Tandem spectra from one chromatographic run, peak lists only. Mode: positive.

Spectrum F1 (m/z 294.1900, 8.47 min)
strong (>30%): 106.0524 157.1086 165.1367 181.1012 225.1417 249.1759 267.1383 276.1814 277.0945 277.2293

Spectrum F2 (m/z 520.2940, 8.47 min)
strong (>30%): 120.0893 186.1306 333.1292 351.1876 376.9656 396.9305 410.2129 419.4998 438.1304 503.3983

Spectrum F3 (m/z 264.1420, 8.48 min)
strong (>30%): 190.0869 221.1155 221.1253 222.1346 234.1380 235.1315 236.1390 249.0669 249.1525 249.1624

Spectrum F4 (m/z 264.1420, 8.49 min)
strong (>30%): 121.1015 157.0391 177.0766 181.0784 209.0901 221.1191 235.1399 236.1429 249.1526 264.1403

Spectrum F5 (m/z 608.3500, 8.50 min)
strong (>30%): 85.1029 98.0654 304.9086 337.0845 337.2220 340.1869 355.0780 461.7506 579.1643 591.5121

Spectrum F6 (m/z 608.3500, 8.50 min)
strong (>30%): 160.9095 301.0027 301.1249 310.1825 440.1201 499.2823 537.1913 580.2964 589.3063 591.3297

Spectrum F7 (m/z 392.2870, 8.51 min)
strong (>30%): 142.9419 311.1322
medium (5-30%): 132.0659 151.1190 179.1369 252.1593 392.2828
weak (<5%): 233.9683 249.1560 353.1935

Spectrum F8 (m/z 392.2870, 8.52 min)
strong (>30%): 142.9393 311.1247
medium (5-30%): 179.1125 284.0854 311.1478 351.1877 374.2417
weak (<5%): 157.0895

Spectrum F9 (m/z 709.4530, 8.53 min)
strong (>30%): 311.1306 315.1177 328.1007 334.2212 362.1822 372.0638 420.1442 452.1713 669.3603 692.8591

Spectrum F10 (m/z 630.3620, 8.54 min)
strong (>30%): 87.0486 194.0979 402.6946 467.5643 493.3529 500.9034 550.4789 585.2773 585.3063 587.3241

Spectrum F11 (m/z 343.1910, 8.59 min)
strong (>30%): 105.0336 159.0427 167.0811 219.1429 241.1204 255.1387 303.1791
medium (5-30%): 173.1311 205.1088 302.0754

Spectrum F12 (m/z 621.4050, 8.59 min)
strong (>30%): 621.4040
medium (5-30%): 107.9662 310.1825 339.1930 343.1171 554.9136 575.2700 578.2474 581.1013 582.3295

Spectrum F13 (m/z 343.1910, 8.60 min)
strong (>30%): 105.0375 119.0855 159.0454 241.1215
medium (5-30%): 135.1155 160.0544 173.0592 174.0652 191.1420 224.1303

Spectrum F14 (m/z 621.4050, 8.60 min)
strong (>30%): 301.1604 621.4074
medium (5-30%): 281.1005 339.1877 343.2301 414.7072 415.3662 493.7184 497.3820 549.8343

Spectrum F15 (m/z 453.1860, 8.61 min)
strong (>30%): 85.0403 160.0812 163.0506 311.2566 321.0739 333.2032 382.2085 393.1947 409.3576 412.1320

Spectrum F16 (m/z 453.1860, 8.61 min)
strong (>30%): 111.0613 114.0952 138.0738 307.2372 394.1643
medium (5-30%): 308.1718 330.0535 335.1762 379.1785 413.0992

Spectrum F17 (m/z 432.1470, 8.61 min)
strong (>30%): 98.9849
medium (5-30%): 98.9784 100.9916 235.1403 306.0228 309.0916 340.3282 344.2892 379.3032 392.2289

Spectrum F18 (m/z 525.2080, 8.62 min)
strong (>30%): 162.9184 233.9248 331.1456 364.1804 407.2566 423.2013 425.0359 437.2039 443.1876 507.3526

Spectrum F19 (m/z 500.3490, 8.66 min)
strong (>30%): 337.1104 378.1426
medium (5-30%): 295.2420 302.1580 337.0904 337.1354 338.1297 401.1021 419.0773 461.1760

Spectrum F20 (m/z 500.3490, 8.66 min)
strong (>30%): 337.1164
medium (5-30%): 231.0165 289.1719 291.1003
weak (<5%): 247.1368 344.1321 378.1373

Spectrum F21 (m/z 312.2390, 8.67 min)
strong (>30%): 107.0940 138.0648 138.1267 143.0850 230.1417 254.1121 255.1183 264.0877 272.1983 286.1650

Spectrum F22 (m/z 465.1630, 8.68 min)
strong (>30%): 169.9994 211.1041 221.0562 237.1044 262.1939 269.1283 271.8347 323.1589 331.1812 338.1187

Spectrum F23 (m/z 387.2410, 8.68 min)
strong (>30%): 116.9998 140.8938 204.1082 225.0291 246.9727 305.8988 331.2538 347.2199 369.1825 369.2441

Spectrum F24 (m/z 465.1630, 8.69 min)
strong (>30%): 255.0160 337.1141 357.3245 379.1434 425.2221
medium (5-30%): 109.1090 222.1281 222.1742 269.0979 416.2697

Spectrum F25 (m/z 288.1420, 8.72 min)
strong (>30%): 111.0803 148.0470 162.1371 189.0906 211.1129 228.0986 243.1146 258.1275 272.0595 272.1495

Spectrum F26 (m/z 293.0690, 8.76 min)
strong (>30%): 276.0978
medium (5-30%): 261.0740 277.1007

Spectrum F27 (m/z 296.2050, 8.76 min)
strong (>30%): 91.0566 109.1093 169.1299 212.1477 296.2027
medium (5-30%): 93.0731 109.0976 185.0930 220.1285 239.1811

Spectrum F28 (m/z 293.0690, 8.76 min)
strong (>30%): 276.0986
medium (5-30%): 261.0716 261.0855 277.0979
weak (<5%): 275.0950

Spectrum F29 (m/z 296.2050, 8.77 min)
strong (>30%): 79.0551 95.0867 121.1081 135.1212 203.1523 235.0422 236.1613 238.0484 255.1855 264.1786

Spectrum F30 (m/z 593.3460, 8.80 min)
strong (>30%): 130.0473 274.1529 284.1990 301.0740 302.0834 337.2299 343.1365 391.1886 460.2441 547.1938

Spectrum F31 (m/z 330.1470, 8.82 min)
strong (>30%): 78.9930 135.0830 168.9835 180.0552 192.1181 214.1379 239.1092 283.1954 312.2748 313.0436

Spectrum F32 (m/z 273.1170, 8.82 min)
strong (>30%): 157.1077 169.1003 171.0780 185.1317 195.1142 195.1257 213.1292
medium (5-30%): 105.0719 154.0735 165.0717

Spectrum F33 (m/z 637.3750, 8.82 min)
strong (>30%): 377.2227 574.2936 597.0376
medium (5-30%): 219.0623 271.1028 361.2633 436.1432 486.4932 561.2492 571.8057

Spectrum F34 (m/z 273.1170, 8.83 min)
strong (>30%): 195.1158
medium (5-30%): 133.0617 141.0685 165.0701 169.1010 171.0776 180.0951 195.1289 230.1179 255.1495

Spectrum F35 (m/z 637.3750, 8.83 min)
strong (>30%): 321.1445 322.1268 345.1451 360.1194 376.1018 524.1729 566.6789 597.0457 617.8652 628.3586

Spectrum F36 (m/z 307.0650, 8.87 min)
strong (>30%): 105.0325 145.1026 159.0828 206.1966 237.1248 265.1620 290.1937 291.1071
medium (5-30%): 163.0678 163.0789

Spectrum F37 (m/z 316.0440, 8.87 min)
strong (>30%): 92.0540 187.1529 203.0152 227.1865 257.1765 260.2331 270.1434 271.1499 271.2106 298.2648

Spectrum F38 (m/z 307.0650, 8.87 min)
strong (>30%): 105.0367 143.0803 156.8944 165.8864 194.1097 217.2104 226.1126 265.1598 276.0905 291.1035

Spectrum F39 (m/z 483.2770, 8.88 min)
strong (>30%): 204.8867 260.0740 280.1518 298.1364 361.1386 393.2333 404.2310 443.2218 457.3301 483.2794

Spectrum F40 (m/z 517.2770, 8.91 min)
strong (>30%): 155.0762 251.0966 260.2294 283.2739 395.1589 403.0488 469.2826 471.2943 473.2888 477.2331

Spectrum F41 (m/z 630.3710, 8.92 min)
strong (>30%): 90.0544 235.1677 257.0728 285.1427 285.1719 338.2309 393.2717 567.3147 589.2357 590.2842

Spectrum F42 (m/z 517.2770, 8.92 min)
strong (>30%): 147.0787 224.1181 250.9233 317.1777 377.2109 471.3230 473.1136 517.2807
medium (5-30%): 105.0692 403.0725

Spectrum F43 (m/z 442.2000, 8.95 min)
strong (>30%): 167.1082 239.1566 283.1938 315.1131 315.1287 316.1306 333.0861 367.2575
medium (5-30%): 254.1589 298.1778

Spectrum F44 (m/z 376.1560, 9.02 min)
strong (>30%): 249.0602
medium (5-30%): 136.9324 166.9586 182.9364 192.9974 193.0074 255.8888 267.0578 302.1859 333.2467

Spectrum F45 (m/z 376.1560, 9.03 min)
strong (>30%): 249.0580
medium (5-30%): 136.9266 138.9683 166.0397 166.9577 192.9950 206.0864 278.2147 335.2561 359.3041

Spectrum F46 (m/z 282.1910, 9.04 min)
strong (>30%): 109.1051 167.9785 170.1028 177.0620 184.1162 208.1199 224.1467 239.1437 264.1825 282.1899

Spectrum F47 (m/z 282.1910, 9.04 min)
strong (>30%): 282.1946
medium (5-30%): 107.0947 135.1167 139.0793 165.0821 183.1009 225.1105 236.1541 237.0789 244.1566

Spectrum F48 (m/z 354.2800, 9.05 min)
strong (>30%): 137.0581 151.0865 164.9888 165.0912 200.1545 249.1847 254.8839 296.3360 308.2081 326.2611

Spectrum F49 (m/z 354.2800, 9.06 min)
strong (>30%): 111.0428 143.8647 159.0158 195.1119 209.0809 217.1115 254.8622 254.8815 295.2007 309.2085

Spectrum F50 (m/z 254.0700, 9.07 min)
strong (>30%): 91.1248 109.1039 133.0845 140.0471 161.1414 167.0965 194.1948 195.0684 212.0761 224.1542

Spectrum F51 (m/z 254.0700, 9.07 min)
strong (>30%): 91.0618 121.1022 139.0262 149.1382 150.0555 194.0987 207.1295 226.0822 239.0914 239.1217

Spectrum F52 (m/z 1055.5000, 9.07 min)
strong (>30%): 1055.4877
medium (5-30%): 549.3227 711.3408 889.1714 920.3536 941.1667 962.0846 982.4875 1032.6849 1040.1193

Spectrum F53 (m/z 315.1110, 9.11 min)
strong (>30%): 134.1079 214.1310 218.1547 232.0968 243.2040 256.2168 269.1869 270.2079 275.2368 298.1286

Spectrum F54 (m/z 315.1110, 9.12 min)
strong (>30%): 93.0554 145.0733 192.1792 201.1022 232.1761 256.2149 269.1321 274.2205 281.0602 297.1840

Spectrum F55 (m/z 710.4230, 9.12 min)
strong (>30%): 149.1335 401.1156 462.3149 484.3098 593.3202 609.4393 612.2928 628.7856 629.3417 676.3862

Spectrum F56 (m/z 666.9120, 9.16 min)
strong (>30%): 666.9138
medium (5-30%): 331.1862 352.1740 394.2391 422.2388 507.3632 566.8168 585.3192 599.0672
weak (<5%): 567.1185

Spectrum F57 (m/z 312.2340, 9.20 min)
strong (>30%): 167.0748 187.1232 218.9882 270.0984 272.2290 273.1967 294.1832 296.0672 296.0840 312.2371

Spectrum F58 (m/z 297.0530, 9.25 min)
strong (>30%): 265.1018 265.1138 280.1297
medium (5-30%): 237.0760 251.0891 252.1027 266.1013 266.1121 281.1209 281.1374

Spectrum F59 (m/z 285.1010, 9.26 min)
strong (>30%): 225.0701 225.0815 239.0869 253.1062 268.1319
medium (5-30%): 211.0618 226.0823 228.0676 239.1007 240.0950

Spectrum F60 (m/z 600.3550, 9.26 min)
strong (>30%): 191.2017 221.0464 290.1572 306.2675 317.1936 319.1145 516.2553 550.3495 551.1868 583.3606

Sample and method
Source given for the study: cover crops
Preparation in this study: Root exudates analyzed by UPLC coupled to Xevo G2-XS Q-TOF mass spectrometer in fast DDA mode.
Material: root exudate
Title: CoverCrop RootExudates LCMS/MS DDA
